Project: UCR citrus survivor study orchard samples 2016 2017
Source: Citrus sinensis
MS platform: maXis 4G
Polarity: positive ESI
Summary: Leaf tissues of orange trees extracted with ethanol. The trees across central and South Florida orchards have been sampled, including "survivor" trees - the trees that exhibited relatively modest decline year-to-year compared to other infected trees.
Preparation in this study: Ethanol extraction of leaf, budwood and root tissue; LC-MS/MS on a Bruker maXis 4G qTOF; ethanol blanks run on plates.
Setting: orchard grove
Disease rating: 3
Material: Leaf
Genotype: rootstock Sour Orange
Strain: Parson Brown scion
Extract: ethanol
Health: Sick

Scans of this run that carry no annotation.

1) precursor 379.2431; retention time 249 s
[119.0863,29]
[185.0422,31]
[199.0697,27]
[226.0386,29]
[247.0760,27]
[258.0176,28]
[277.1148,36]
[277.1763,399]
[278.1800,61]
[314.1273,26]
[365.0885,28]
[370.7401,28]
[377.0909,28]
[379.2432,999]

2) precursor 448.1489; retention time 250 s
[134.0614,226]
[137.0587,130]
[170.9937,167]
[219.0189,136]
[261.0247,274]
[279.0389,154]
[315.1129,257]
[324.1231,228]
[336.1245,189]
[387.1347,200]
[396.1420,999]
[417.1534,169]
[426.1537,731]
[426.6579,211]

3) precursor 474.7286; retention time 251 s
[227.0914,26]
[267.1199,23]
[451.7155,21]
[452.7335,20]
[459.7234,54]
[460.7315,37]
[465.7231,132]
[466.2271,33]
[466.7271,18]
[467.7356,22]
[468.2388,20]
[472.2232,214]
[473.2253,45]
[474.7302,999]

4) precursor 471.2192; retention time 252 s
[129.0552,14]
[169.0858,9]
[227.0873,86]
[228.0896,14]
[245.1372,65]
[267.1182,67]
[268.1275,16]
[426.1638,16]
[459.7189,20]
[460.7288,16]
[465.7211,24]
[466.2242,12]
[468.7441,12]
[471.2190,999]

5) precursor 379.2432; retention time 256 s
[158.9960,51]
[159.0342,35]
[161.0108,38]
[195.0757,39]
[204.0346,46]
[221.0275,31]
[277.0950,35]
[277.1761,145]
[341.1411,37]
[343.1578,36]
[347.1256,111]
[348.1505,35]
[350.1499,31]
[379.2434,999]

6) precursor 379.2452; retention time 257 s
[154.1312,54]
[157.1030,93]
[160.1096,59]
[177.0082,119]
[191.0749,62]
[199.0049,51]
[256.0977,51]
[277.1733,122]
[294.1228,65]
[316.1277,94]
[328.1222,59]
[347.1199,93]
[369.1537,63]
[379.2444,999]

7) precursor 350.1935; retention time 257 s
[124.1230,52]
[189.0524,784]
[203.0699,58]
[215.0534,60]
[230.0855,49]
[231.1055,103]
[258.1046,65]
[259.0937,999]
[260.0951,153]
[289.1851,54]
[315.1438,56]
[331.1646,54]
[348.1712,62]
[350.1904,71]

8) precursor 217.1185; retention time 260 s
[112.0802,28]
[143.0461,28]
[157.0282,42]
[159.0444,29]
[159.1276,40]
[161.0935,79]
[175.0262,108]
[175.1116,31]
[181.1247,42]
[184.0906,36]
[201.1598,29]
[204.1355,44]
[214.0555,31]
[217.1172,999]

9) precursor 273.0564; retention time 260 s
[175.0322,40]
[197.0549,45]
[199.0643,62]
[208.0830,75]
[214.0491,62]
[229.0826,49]
[230.0400,65]
[230.0737,42]
[245.0371,43]
[251.1033,68]
[257.0672,999]
[257.1065,40]
[258.0727,299]
[273.0558,388]

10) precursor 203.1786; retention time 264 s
[81.0622,88]
[95.0900,80]
[109.0988,84]
[111.0416,84]
[119.0824,100]
[120.0267,127]
[135.1087,84]
[147.1159,163]
[157.0882,131]
[159.1105,103]
[162.0981,92]
[179.1048,155]
[183.0618,88]
[203.1793,999]

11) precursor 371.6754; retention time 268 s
[119.0865,37]
[207.0623,39]
[208.0591,34]
[285.1448,32]
[292.1329,35]
[299.1390,54]
[328.1527,68]
[340.6547,137]
[348.6747,42]
[349.6638,241]
[350.1652,95]
[357.6765,38]
[362.6698,109]
[371.6753,999]

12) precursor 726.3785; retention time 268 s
[207.0636,51]
[221.0784,70]
[273.0555,26]
[369.1148,22]
[371.6761,47]
[383.1375,26]
[638.3323,25]
[654.3614,59]
[682.3549,52]
[698.3962,50]
[705.4045,23]
[708.3700,42]
[723.8668,25]
[726.3783,999]

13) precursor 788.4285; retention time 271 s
[132.0823,271]
[147.0425,287]
[159.0892,372]
[207.0633,436]
[213.0879,308]
[316.1340,324]
[405.1757,553]
[415.2290,324]
[454.2054,303]
[540.2635,287]
[771.4069,999]
[772.3884,521]
[772.4099,558]
[774.4117,276]

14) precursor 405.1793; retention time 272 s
[130.0654,188]
[159.1152,76]
[167.1090,60]
[201.0072,63]
[217.0878,69]
[245.0031,52]
[260.0601,49]
[263.0038,61]
[264.1114,64]
[295.0768,51]
[345.1125,51]
[396.1725,78]
[396.6558,55]
[405.1819,999]

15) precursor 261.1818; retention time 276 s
[115.0361,47]
[189.0526,73]
[190.0590,50]
[191.0655,39]
[198.0548,36]
[200.9146,37]
[202.0399,46]
[203.0644,75]
[203.1001,68]
[203.1790,48]
[231.0660,37]
[236.9479,86]
[243.1062,64]
[261.1802,999]

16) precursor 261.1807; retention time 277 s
[101.0212,66]
[112.9915,71]
[161.0588,139]
[189.0575,162]
[191.0202,91]
[204.0719,96]
[205.1998,71]
[209.0863,73]
[222.0789,121]
[227.0629,76]
[230.0516,68]
[242.1217,66]
[254.9557,71]
[261.1825,999]

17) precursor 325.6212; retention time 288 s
[152.0193,634]
[169.1078,653]
[173.0339,672]
[176.0825,596]
[185.0713,577]
[205.0202,596]
[216.1037,557]
[233.1964,557]
[253.0886,577]
[255.1037,557]
[270.7878,903]
[271.0872,768]
[282.0591,577]
[285.1013,999]

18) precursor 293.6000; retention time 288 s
[133.1017,135]
[149.0191,149]
[188.0803,189]
[189.0230,140]
[207.0824,261]
[213.0909,166]
[217.1672,153]
[264.0895,162]
[267.1047,140]
[268.0914,189]
[273.0904,144]
[282.0951,999]
[283.7472,175]
[290.1796,166]

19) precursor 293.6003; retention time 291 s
[119.0038,106]
[156.0914,117]
[193.1021,117]
[207.0862,134]
[208.8730,117]
[219.0626,179]
[237.0661,120]
[238.0415,106]
[245.1139,137]
[247.0985,110]
[251.0880,182]
[257.0757,110]
[273.0844,161]
[282.0939,999]

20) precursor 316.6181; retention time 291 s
[149.0585,67]
[161.0561,73]
[199.0242,54]
[199.0704,54]
[220.0934,67]
[221.0844,72]
[268.0967,80]
[273.0808,96]
[282.0935,999]
[283.0953,73]
[291.0937,127]
[294.0986,180]
[296.1052,73]
[305.1068,74]

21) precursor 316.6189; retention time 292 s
[140.0287,64]
[149.0582,182]
[159.1146,87]
[187.0462,93]
[220.0884,109]
[237.0691,81]
[238.0849,66]
[238.1091,73]
[242.1050,74]
[268.0954,83]
[273.0930,81]
[282.0928,999]
[284.1008,130]
[294.1062,95]

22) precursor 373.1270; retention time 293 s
[311.0931,45]
[312.0935,73]
[327.0450,69]
[327.1590,91]
[328.0514,41]
[329.0938,53]
[329.1145,61]
[339.0536,49]
[341.1013,53]
[343.0807,207]
[344.1348,43]
[357.0997,42]
[358.0975,83]
[373.1291,999]

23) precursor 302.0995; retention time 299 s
[132.0238,50]
[189.0453,40]
[201.0353,41]
[226.0490,97]
[240.0706,54]
[240.1086,40]
[261.1782,64]
[269.0623,157]
[272.0532,215]
[286.0588,41]
[286.3169,50]
[287.0777,128]
[288.0867,40]
[302.1023,999]

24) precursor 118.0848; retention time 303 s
[106.0148,91]
[118.0849,999]

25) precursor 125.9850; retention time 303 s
[84.9590,999]
[102.9683,224]
[125.9862,155]

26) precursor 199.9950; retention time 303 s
[121.0991,210]
[123.1162,345]
[140.9587,210]
[149.0835,270]
[149.1352,285]
[158.0002,556]
[172.1031,293]
[175.9707,458]
[176.9817,608]
[179.0784,195]
[189.1051,278]
[193.9730,188]
[197.0347,278]
[199.9929,999]

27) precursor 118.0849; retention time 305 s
[76.5036,101]
[118.0851,999]

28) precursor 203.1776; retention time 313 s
[93.0689,126]
[105.0672,130]
[107.0859,104]
[123.1194,182]
[135.1120,152]
[147.1137,137]
[152.0595,93]
[161.0911,89]
[178.9564,126]
[178.9757,82]
[186.0760,97]
[189.0609,108]
[201.1392,89]
[203.1797,999]

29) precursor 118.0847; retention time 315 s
[106.4975,75]
[118.0856,999]

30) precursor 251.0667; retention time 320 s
[141.0264,46]
[163.9646,39]
[171.0081,35]
[175.0200,40]
[193.0895,35]
[193.9801,33]
[207.1026,72]
[218.0707,30]
[232.1016,32]
[232.1391,35]
[234.9390,35]
[235.0223,32]
[249.1667,35]
[251.0675,999]

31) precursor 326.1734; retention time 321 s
[105.0322,999]
[106.0343,108]
[117.0675,94]
[121.0641,196]
[145.0633,111]
[148.0707,94]
[159.0704,87]
[172.0851,164]
[187.1119,741]
[188.1167,83]
[205.1225,246]
[308.1661,930]
[309.1602,216]
[326.1755,523]

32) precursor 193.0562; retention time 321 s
[129.0714,146]
[148.1169,151]
[153.0346,167]
[161.0318,319]
[170.0424,799]
[173.0523,194]
[173.0949,151]
[175.1461,151]
[178.0478,178]
[179.0440,999]
[180.0723,151]
[183.9869,211]
[184.0501,248]
[193.0555,659]

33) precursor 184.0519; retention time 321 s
[123.0494,89]
[128.0612,131]
[138.0361,102]
[143.9984,95]
[161.0279,333]
[170.0399,999]
[170.1832,82]
[171.0418,84]
[172.0368,80]
[173.0445,122]
[179.0454,897]
[180.0534,89]
[182.0515,402]
[184.0507,109]

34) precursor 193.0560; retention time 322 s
[107.0860,147]
[114.9694,108]
[115.0559,165]
[128.9490,103]
[135.0441,101]
[152.0575,93]
[155.0848,183]
[161.0221,88]
[170.0406,739]
[179.0452,586]
[182.0472,225]
[183.0714,93]
[185.0725,98]
[193.0566,999]

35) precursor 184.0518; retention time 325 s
[89.9605,55]
[128.0626,68]
[133.0432,57]
[147.0404,71]
[152.0296,234]
[153.0920,57]
[159.9661,60]
[161.0363,543]
[170.0403,999]
[173.0427,120]
[175.0497,53]
[176.0455,73]
[179.0450,472]
[182.0494,219]

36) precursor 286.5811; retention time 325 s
[155.0859,42]
[170.0417,46]
[175.0371,55]
[189.0534,40]
[211.0729,102]
[213.0516,47]
[229.0856,226]
[248.0549,65]
[257.0639,187]
[266.0688,764]
[266.3022,47]
[273.0708,88]
[275.0738,999]
[285.0438,61]

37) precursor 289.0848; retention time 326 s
[155.0838,43]
[175.0382,106]
[183.0780,39]
[211.0738,53]
[229.0843,304]
[230.0849,46]
[248.0603,48]
[251.0664,190]
[257.0646,323]
[266.0691,853]
[269.0729,42]
[275.0742,999]
[276.0777,52]
[285.0394,60]

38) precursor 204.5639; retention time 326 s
[94.0632,183]
[119.0869,167]
[121.1020,195]
[138.0332,251]
[149.1278,267]
[160.0162,330]
[161.0343,466]
[170.0390,426]
[171.9890,167]
[179.0426,358]
[183.0325,207]
[184.1966,147]
[192.0369,999]
[193.0493,275]

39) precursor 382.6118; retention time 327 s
[175.0379,80]
[211.0778,49]
[229.0839,120]
[257.0629,185]
[266.0688,543]
[275.0746,216]
[285.0403,55]
[303.0529,160]
[304.0555,39]
[321.0650,53]
[362.0973,144]
[371.1029,999]
[372.1067,85]
[380.1075,323]

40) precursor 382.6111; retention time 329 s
[175.0371,69]
[187.0358,41]
[211.0744,59]
[229.0841,112]
[248.0567,95]
[257.0638,257]
[266.0683,637]
[275.0729,241]
[285.0399,72]
[303.0511,154]
[362.0972,102]
[371.1027,999]
[372.1069,73]
[380.1076,328]

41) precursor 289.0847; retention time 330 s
[161.0349,85]
[175.0361,41]
[183.0770,39]
[187.0341,51]
[213.0541,49]
[229.0834,205]
[248.0606,51]
[251.0647,102]
[257.0625,272]
[266.0684,879]
[267.0756,57]
[275.0728,999]
[285.0417,93]
[287.0815,44]

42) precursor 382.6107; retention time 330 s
[175.0392,83]
[183.0806,63]
[229.0816,197]
[257.0663,217]
[266.0686,619]
[267.0674,61]
[275.0714,269]
[285.0413,111]
[303.0500,236]
[321.0623,50]
[362.0945,198]
[371.1029,999]
[372.1073,114]
[380.1078,329]

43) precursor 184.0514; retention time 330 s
[129.0326,120]
[143.0259,161]
[144.0011,97]
[152.0288,97]
[159.9703,272]
[160.9843,94]
[161.0340,949]
[170.0405,999]
[171.0409,94]
[173.0456,103]
[174.0153,123]
[175.0490,97]
[179.0432,173]
[182.0493,313]

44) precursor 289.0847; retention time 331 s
[161.0335,82]
[175.0369,70]
[211.0764,105]
[213.0481,88]
[229.0842,304]
[251.0673,110]
[257.0608,182]
[266.0702,999]
[266.2840,66]
[267.0708,113]
[275.0735,960]
[278.0785,60]
[285.0444,81]
[287.0842,75]

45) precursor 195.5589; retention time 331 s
[128.0580,117]
[143.0216,74]
[152.0300,378]
[161.0346,999]
[163.0298,49]
[170.0408,928]
[170.2090,76]
[173.0458,90]
[179.0438,471]
[182.0491,120]
[184.0486,296]
[191.0542,69]
[192.9845,54]
[193.0563,722]

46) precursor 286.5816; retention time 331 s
[175.0382,215]
[183.0720,108]
[213.0546,94]
[229.0829,458]
[244.9420,94]
[248.0564,86]
[257.0657,135]
[264.0639,132]
[266.0672,681]
[273.0695,191]
[273.2538,102]
[275.0752,999]
[278.0773,89]
[283.0224,156]

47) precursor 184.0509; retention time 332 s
[113.9654,139]
[115.9772,196]
[129.0237,102]
[131.0458,102]
[133.0395,347]
[141.0762,106]
[141.9587,110]
[142.9852,269]
[159.9760,171]
[161.0323,510]
[162.9956,114]
[164.0497,135]
[170.0397,999]
[179.0429,436]

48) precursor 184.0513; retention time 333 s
[138.0893,124]
[143.0239,116]
[155.0866,165]
[156.1138,116]
[156.1441,165]
[159.9671,442]
[160.9289,124]
[161.0365,999]
[166.1387,153]
[170.0420,863]
[171.9221,145]
[177.8994,116]
[179.0456,421]
[182.0483,388]

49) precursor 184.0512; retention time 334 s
[120.9246,88]
[130.0733,84]
[133.0395,115]
[141.9545,300]
[152.0291,263]
[159.9688,624]
[161.0299,175]
[163.1109,74]
[167.0513,91]
[170.0403,999]
[173.0039,84]
[179.0445,297]
[182.0514,213]
[182.1174,78]

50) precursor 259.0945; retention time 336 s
[172.9660,57]
[189.0493,114]
[201.0520,80]
[203.0712,55]
[205.0259,66]
[217.0534,92]
[227.0654,78]
[229.0495,96]
[234.9441,218]
[235.9439,62]
[244.0693,124]
[252.9441,341]
[256.1081,75]
[259.0968,999]

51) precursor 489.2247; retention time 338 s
[259.1752,26]
[261.1778,34]
[368.8769,24]
[373.1774,32]
[374.1965,20]
[379.2513,30]
[401.2455,139]
[414.2597,19]
[427.2264,24]
[445.2331,91]
[446.2379,66]
[468.3183,22]
[486.3212,19]
[489.2253,999]

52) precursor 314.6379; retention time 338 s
[149.0585,225]
[206.0783,125]
[215.0831,178]
[219.0836,142]
[227.1211,122]
[228.0967,101]
[231.1011,137]
[239.0997,219]
[240.1089,999]
[241.1139,190]
[249.1124,488]
[252.1260,75]
[262.1044,175]
[271.1104,223]

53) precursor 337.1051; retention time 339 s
[206.0824,77]
[214.9219,68]
[217.1199,54]
[221.0372,56]
[221.0804,70]
[231.0885,54]
[262.0704,83]
[275.9923,70]
[287.0445,58]
[290.2701,60]
[293.1126,66]
[294.9149,122]
[312.9269,93]
[337.1044,999]

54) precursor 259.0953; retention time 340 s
[187.0306,49]
[189.0429,41]
[190.0514,61]
[202.0664,41]
[205.0463,42]
[206.9211,42]
[227.0682,44]
[234.9323,55]
[236.9417,76]
[248.0490,51]
[252.9464,185]
[253.9433,65]
[254.9527,81]
[259.0972,999]

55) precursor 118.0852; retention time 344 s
[78.9809,79]
[118.0845,999]

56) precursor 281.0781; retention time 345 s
[140.0641,56]
[179.0949,41]
[185.9064,59]
[188.0849,48]
[202.9480,46]
[211.9451,46]
[213.0311,44]
[228.1022,37]
[229.9911,29]
[247.0800,29]
[251.0630,38]
[268.0840,38]
[269.0372,59]
[281.0749,999]

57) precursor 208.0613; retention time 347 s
[125.9860,104]
[147.0220,116]
[153.0653,85]
[170.0781,65]
[171.0785,112]
[174.9888,56]
[176.0415,158]
[176.1964,58]
[177.0846,58]
[185.0448,999]
[194.0502,513]
[196.0690,66]
[197.0529,85]
[208.0617,741]

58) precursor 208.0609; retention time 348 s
[84.9586,150]
[124.1206,104]
[125.9843,141]
[144.0205,107]
[151.0514,124]
[164.0250,135]
[176.0335,167]
[177.0376,138]
[184.9209,118]
[184.9633,196]
[185.0466,999]
[194.0518,602]
[200.0439,167]
[208.0619,397]

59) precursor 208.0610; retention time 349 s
[113.9619,94]
[125.9836,262]
[144.0014,350]
[149.0825,131]
[162.0061,138]
[179.0304,104]
[184.9669,215]
[185.0429,662]
[194.0502,242]
[195.0509,131]
[197.0525,114]
[199.0554,269]
[200.0437,128]
[208.0621,999]

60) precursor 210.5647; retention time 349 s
[134.1261,147]
[139.0182,136]
[143.1716,132]
[143.9930,200]
[176.9466,132]
[185.0441,999]
[188.0409,207]
[193.9879,128]
[194.0522,332]
[197.0571,350]
[201.0182,124]
[206.0588,226]
[208.0595,486]
[209.0634,200]

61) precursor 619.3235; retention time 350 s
[275.0668,37]
[281.0746,117]
[299.0839,46]
[359.2213,70]
[361.2324,999]
[362.2357,272]
[402.2691,50]

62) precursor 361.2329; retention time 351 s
[195.0128,160]
[203.0685,380]
[219.1702,115]
[220.0987,112]
[226.9534,109]
[245.0608,124]
[245.0831,112]
[259.1650,195]
[275.1253,121]
[291.0201,147]
[296.1279,124]
[338.9000,163]
[354.1517,109]
[361.2348,999]

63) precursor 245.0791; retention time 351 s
[147.0392,143]
[151.0486,95]
[158.0719,80]
[169.0987,70]
[175.0378,531]
[201.0505,80]
[202.9471,75]
[203.0706,466]
[204.0723,148]
[216.0368,140]
[221.0838,105]
[227.1442,70]
[235.0126,78]
[245.0818,999]

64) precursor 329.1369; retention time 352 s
[85.0640,101]
[153.0667,35]
[171.0764,35]
[175.0360,279]
[176.0422,46]
[199.0356,39]
[217.0807,111]
[227.0697,713]
[228.0695,86]
[245.0782,999]
[246.0819,100]
[255.0723,39]
[327.1592,172]
[329.1383,828]

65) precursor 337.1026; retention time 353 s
[85.0628,79]
[133.0956,73]
[208.0330,87]
[216.0333,76]
[219.1801,76]
[229.0898,105]
[243.0789,87]
[260.0517,114]
[289.2010,76]
[312.9345,224]
[316.0452,108]
[319.1079,87]
[334.7092,117]
[337.1039,999]

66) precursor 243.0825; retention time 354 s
[97.9884,144]
[116.0028,126]
[131.0468,166]
[148.0480,144]
[167.0762,135]
[171.0820,126]
[175.0393,999]
[176.0399,126]
[211.0629,126]
[217.0874,175]
[227.0644,261]
[228.0824,194]
[232.0763,144]
[241.0809,225]

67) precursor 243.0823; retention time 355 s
[97.9891,155]
[111.0832,137]
[113.9601,120]
[131.9713,460]
[154.9869,254]
[175.0368,999]
[189.0518,216]
[193.0343,120]
[199.0381,124]
[217.0889,206]
[220.9473,130]
[227.0723,512]
[228.0696,230]
[234.2376,124]

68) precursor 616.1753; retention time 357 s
[483.1242,18]
[484.1353,22]
[496.1543,17]
[497.1421,26]
[498.1493,191]
[499.1497,60]
[543.1501,14]
[555.1735,20]
[556.1834,14]
[557.1622,361]
[558.1643,147]
[559.1622,35]
[614.1815,88]
[616.1758,999]

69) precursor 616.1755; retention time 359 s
[388.8928,15]
[401.0003,12]
[483.1246,14]
[497.1393,59]
[498.1466,188]
[499.1497,56]
[500.1603,11]
[557.1614,232]
[558.1675,111]
[559.1251,16]
[559.1699,19]
[603.5276,14]
[614.1880,54]
[616.1758,999]

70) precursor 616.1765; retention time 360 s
[437.1959,21]
[437.8412,17]
[497.1396,36]
[498.1511,181]
[499.1524,57]
[527.3004,20]
[545.3143,20]
[555.1638,27]
[557.1597,310]
[558.1581,116]
[559.1717,22]
[573.3047,32]
[614.1790,103]
[616.1744,999]

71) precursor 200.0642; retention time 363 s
[90.0228,176]
[154.0807,143]
[158.9608,134]
[159.0342,382]
[159.1916,252]
[166.0687,134]
[168.0400,474]
[176.0128,256]
[176.9651,214]
[177.0479,999]
[178.0484,130]
[186.0535,747]
[191.0629,176]
[194.9857,189]

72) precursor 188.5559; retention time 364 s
[97.9932,188]
[130.0782,179]
[131.0480,999]
[132.0560,188]
[135.1134,213]
[155.0486,179]
[159.0441,393]
[162.0523,179]
[166.0174,256]
[167.0389,213]
[168.0454,213]
[176.0332,248]
[176.0651,188]
[187.0379,675]

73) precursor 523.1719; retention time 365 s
[265.0822,999]
[266.0854,135]
[281.0765,192]
[282.0805,45]
[288.0837,33]
[299.0860,48]
[399.1191,31]

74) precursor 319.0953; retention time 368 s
[199.0735,59]
[213.0902,62]
[217.0486,73]
[259.0951,426]
[260.0997,82]
[278.0714,138]
[281.0766,349]
[287.0732,295]
[296.0782,713]
[297.0886,66]
[299.0912,80]
[305.0854,999]
[315.0499,117]
[317.0937,74]

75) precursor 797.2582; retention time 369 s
[281.0772,999]
[282.0814,138]
[299.0882,301]
[322.1097,31]
[539.1670,438]
[540.1695,90]

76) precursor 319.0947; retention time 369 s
[189.0576,166]
[205.0522,115]
[232.9396,128]
[243.0637,147]
[250.0174,112]
[259.0946,282]
[278.0673,144]
[281.0749,362]
[287.0741,150]
[296.0781,528]
[299.0860,317]
[305.0841,999]
[317.1362,102]
[317.2033,112]

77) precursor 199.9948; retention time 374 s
[124.9853,86]
[144.0758,94]
[146.0732,117]
[154.0298,109]
[158.0018,94]
[158.9678,347]
[163.0615,101]
[170.9525,90]
[176.0118,98]
[176.9806,340]
[184.9596,109]
[190.9816,82]
[194.9873,234]
[199.9950,999]

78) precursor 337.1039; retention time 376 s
[135.0622,82]
[159.1096,54]
[177.0552,64]
[202.1737,89]
[217.1532,133]
[285.0172,66]
[293.8610,69]
[306.0824,71]
[307.6657,74]
[312.9230,166]
[317.9176,59]
[319.9094,54]
[330.9333,71]
[337.1043,999]

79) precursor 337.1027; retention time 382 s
[109.0880,103]
[151.0015,99]
[172.8032,129]
[177.1199,107]
[223.0951,110]
[229.0853,118]
[235.1222,129]
[259.0893,107]
[272.8875,121]
[308.8974,209]
[321.2487,114]
[333.0790,107]
[335.1821,147]
[337.0994,999]

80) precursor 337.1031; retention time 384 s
[123.1180,70]
[161.0945,70]
[181.1000,88]
[217.1542,72]
[219.1718,109]
[276.9084,118]
[294.9121,121]
[299.0576,77]
[308.9045,93]
[311.0709,93]
[312.9283,109]
[316.9236,70]
[330.9235,109]
[337.1038,999]

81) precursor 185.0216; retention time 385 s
[101.9503,176]
[115.9597,153]
[125.9734,159]
[128.8789,204]
[128.9717,142]
[135.9967,182]
[161.0368,999]
[162.0086,210]
[164.0328,131]
[166.0070,216]
[170.0411,795]
[172.9681,119]
[179.0499,534]
[180.0495,153]

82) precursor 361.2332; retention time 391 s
[83.0884,62]
[105.0681,49]
[119.0861,88]
[123.1172,60]
[201.1237,60]
[236.8959,60]
[257.1586,60]
[259.1650,463]
[260.1676,113]
[297.9378,70]
[301.2158,58]
[324.9091,51]
[341.2312,73]
[361.2345,999]

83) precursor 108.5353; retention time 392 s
[80.9938,88]
[87.0044,999]
[95.0357,88]
[96.0100,581]
[97.9532,71]
[98.0115,190]

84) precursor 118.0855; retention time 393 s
[78.9875,80]
[108.0043,114]
[118.0830,999]

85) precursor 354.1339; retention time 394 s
[243.0421,33]
[278.0713,66]
[284.0570,99]
[287.1397,30]
[296.0475,45]
[306.0688,69]
[309.0652,38]
[321.0965,40]
[322.8818,31]
[324.0886,244]
[338.1048,75]
[339.1028,49]
[349.0634,59]
[354.1330,999]

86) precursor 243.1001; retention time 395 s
[121.0282,100]
[131.0476,196]
[166.2149,156]
[173.0553,116]
[174.0633,104]
[175.0386,120]
[182.0677,172]
[188.0435,108]
[189.0526,519]
[193.0695,112]
[195.0596,112]
[199.0388,132]
[213.0519,168]
[243.1016,999]

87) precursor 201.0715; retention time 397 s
[114.9686,120]
[157.0448,88]
[168.0238,124]
[169.0553,286]
[176.9794,286]
[177.0844,95]
[178.0566,999]
[183.1334,113]
[186.0864,159]
[187.0614,893]
[188.0629,109]
[193.1613,92]
[194.9895,113]
[201.0723,106]

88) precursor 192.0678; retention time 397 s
[125.0691,70]
[129.0219,115]
[140.0316,90]
[141.0040,73]
[150.9800,70]
[151.0380,70]
[167.9490,85]
[178.0572,999]
[179.0631,78]
[180.0506,68]
[187.0593,491]
[189.8076,75]
[190.0682,200]
[192.0646,70]

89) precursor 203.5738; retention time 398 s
[161.8809,47]
[169.0524,172]
[169.1945,45]
[170.0388,69]
[178.0565,534]
[180.7831,81]
[181.0599,58]
[187.0607,999]
[190.0373,55]
[190.0643,198]
[192.0660,116]
[199.0695,79]
[201.0413,49]
[201.0715,496]

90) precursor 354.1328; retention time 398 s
[161.1012,121]
[161.1342,162]
[245.1122,89]
[249.0938,115]
[266.0808,134]
[284.0481,178]
[284.0684,130]
[298.0718,242]
[298.1451,105]
[307.0893,105]
[322.1035,146]
[339.1201,108]
[351.2708,105]
[354.1339,999]

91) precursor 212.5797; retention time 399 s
[128.9505,103]
[143.9948,231]
[162.0088,165]
[167.0856,121]
[178.0558,187]
[189.0475,136]
[190.0658,275]
[191.0474,103]
[192.0328,125]
[200.0529,999]
[201.0551,162]
[201.0764,518]
[202.0633,103]
[208.0581,118]
